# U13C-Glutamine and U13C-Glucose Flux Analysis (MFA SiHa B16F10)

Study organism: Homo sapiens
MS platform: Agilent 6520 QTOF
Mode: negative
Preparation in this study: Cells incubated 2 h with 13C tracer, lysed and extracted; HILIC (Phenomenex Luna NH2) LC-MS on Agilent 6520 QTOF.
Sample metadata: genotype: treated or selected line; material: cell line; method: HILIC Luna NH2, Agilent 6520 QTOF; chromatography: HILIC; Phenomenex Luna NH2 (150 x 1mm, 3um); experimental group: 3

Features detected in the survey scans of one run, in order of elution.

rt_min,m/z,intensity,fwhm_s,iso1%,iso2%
9.22,423.090,1.3e3,23,-,-
9.22,445.209,1.2e3,10,-,-
9.24,327.026,2.6e3,20,-,-
9.25,730.542,1.3e3,52,-,-
9.27,304.060,2.4e3,57,-,-
9.27,252.084,1.9e3,39,-,-
9.27,756.553,1.2e3,105,53,-
9.29,288.064,3.3e3,80,-,-
9.29,245.092,2.4e3,28,-,-
9.29,285.096,2.2e3,36,-,-
9.29,368.243,1.7e3,77,-,-
9.29,346.088,1.5e3,17,-,-
9.29,391.120,1.2e3,26,-,-
9.30,330.080,2.4e3,42,-,-
9.30,286.096,1.1e3,6,-,-
9.32,215.031,3.0e3,41,-,-
9.32,193.053,2.1e3,12,-,-
9.32,316.067,1.6e3,11,-,-
9.32,154.941,1.1e3,8,-,-
9.34,290.064,1.4e3,28,-,-
9.34,402.133,1.1e3,26,-,-
9.35,327.030,2.3e3,12,-,-
9.35,276.047,2.2e3,70,-,-
9.35,306.068,1.4e3,14,-,-
9.37,389.120,2.8e3,89,-,-
9.37,234.079,1.9e3,6,-,-
9.37,279.037,1.5e3,41,-,-
9.39,132.010,2.3e3,44,-,-
9.39,256.096,1.9e3,29,-,-
9.39,302.059,1.1e3,9,-,-
9.40,373.124,1.1e3,7,-,-
9.40,691.971,1.1e3,23,-,-
9.42,263.050,2.4e3,26,-,-
9.42,880.021,1.1e3,38,-,-
9.44,187.106,2.2e3,52,-,-
9.44,423.097,1.1e3,38,-,-
9.45,130.082,1.6e3,16,-,-
9.45,297.028,1.1e3,27,-,-
9.45,420.148,1.1e3,10,-,-
9.47,222.109,1.3e3,11,-,-
9.49,810.557,1.6e3,71,-,-
9.49,826.558,1.3e3,63,-,-
9.49,290.068,1.2e3,20,-,-
9.49,848.519,1.2e3,9,-,-
9.52,304.062,2.2e3,24,-,-
9.52,372.140,1.4e3,23,-,-
9.54,347.089,2.5e3,10,-,-
9.54,120.041,1.3e3,15,-,-
9.54,346.092,1.2e3,30,-,-
9.54,234.082,1.2e3,15,-,-
9.54,367.023,1.1e3,12,-,-
9.55,347.086,3.3e3,70,-,-
9.55,312.094,1.7e3,24,-,-
9.55,271.153,1.3e3,9,-,-
9.57,215.068,3.6e3,25,-,-
9.57,314.089,1.7e3,44,-,-
9.57,130.076,1.4e3,9,-,-
9.57,783.566,1.3e3,83,-,-
9.57,307.108,1.2e3,26,-,-
9.57,343.102,1.1e3,11,-,-
9.60,302.063,1.4e3,7,-,-
9.60,420.142,1.0e3,6,-,-
9.62,147.067,1.0e3,22,-,-
9.64,815.562,3.7e3,54,-,-
9.65,143.045,2.1e3,28,-,-
9.65,279.038,1.6e3,14,-,-
9.65,464.299,1.4e3,25,-,-
9.65,303.076,1.2e3,22,-,-
9.67,327.026,2.1e3,16,-,-
9.67,312.091,1.6e3,9,-,-
9.67,343.095,1.2e3,30,-,-
9.67,819.607,1.0e3,46,-,-
9.69,816.603,3.7e3,48,53,-
9.69,422.109,1.4e3,10,-,-
9.70,263.052,2.6e3,32,-,-
9.70,781.568,2.4e3,80,-,-
9.70,283.088,1.6e3,27,-,-
9.70,326.034,1.1e3,14,-,-
9.72,257.922,2.4e3,31,-,-
9.72,336.896,1.2e3,28,-,-
9.74,331.101,3.4e3,58,-,-
9.74,289.065,1.5e3,19,-,-
9.74,390.124,1.5e3,55,-,-
9.74,271.094,1.5e3,9,-,-
9.74,217.026,1.2e3,12,-,-
9.74,513.156,1.2e3,11,-,-
9.74,420.148,1.1e3,6,-,-
9.74,797.565,1.0e3,36,-,-
9.75,312.907,3.7e3,28,30,-
9.75,222.114,1.7e3,19,-,-
9.75,329.923,1.5e3,9,-,-
9.75,372.134,1.5e3,34,-,-
9.75,364.127,1.3e3,17,-,-
9.75,302.060,1.1e3,8,-,-
9.75,731.545,1.1e3,36,-,-
9.77,249.086,2.7e3,14,-,-
9.77,795.552,1.8e3,28,-,-
9.77,519.120,1.4e3,6,-,-
9.77,329.919,1.3e3,26,-,-
9.77,195.035,1.3e3,36,-,-
